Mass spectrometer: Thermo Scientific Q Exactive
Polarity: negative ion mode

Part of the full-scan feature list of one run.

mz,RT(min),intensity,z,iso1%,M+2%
100.946,1.05,5.8e5,-,-,-
132.868,1.05,2.7e5,-,-,-
98.949,1.07,1.5e6,-,-,-
100.946,1.07,4.4e5,-,-,-
219.176,1.07,4.1e5,-,-,-
179.038,1.10,6.5e5,-,-,-
179.038,1.15,6.6e5,-,-,-
179.038,1.17,6.1e5,-,-,-
179.038,1.24,6.4e5,-,-,-
98.949,1.28,8.9e5,-,-,-
100.946,1.28,3.1e5,-,-,-
114.936,1.33,2.2e5,-,-,-
115.007,1.33,3.5e5,-,-,-
179.038,1.40,6.1e5,-,-,-
115.007,1.47,3.5e5,-,-,-
179.038,1.55,5.2e5,-,-,-
179.038,1.57,5.3e5,-,-,-
115.007,1.59,3.3e5,-,-,-
179.038,1.61,5.0e5,-,-,-
179.038,1.64,5.1e5,-,-,-
194.906,1.70,4.7e5,-,-,-
179.038,1.70,5.0e5,-,-,-
179.038,1.75,4.9e5,-,-,-
115.007,1.78,2.7e5,-,-,-
235.954,1.80,2.1e5,-,-,-
273.127,1.84,5.0e5,2,27,-
298.943,1.87,3.3e5,-,-,-
498.931,1.87,2.7e5,1,10,-
98.919,1.91,2.8e5,-,-,-
217.977,1.92,2.1e5,-,-,-
243.032,1.93,3.8e5,1,10,-
98.980,1.93,3.2e5,-,-,-
421.227,1.93,1.2e6,1,22,-
240.914,1.93,1.2e6,-,-,-
489.278,1.93,8.1e5,-,-,-
239.997,1.93,6.3e5,-,-,-
250.145,1.96,4.4e5,-,-,-
293.180,1.96,4.2e5,-,-,-
312.173,1.97,1.4e6,-,-,-
490.281,1.97,2.8e5,-,-,-
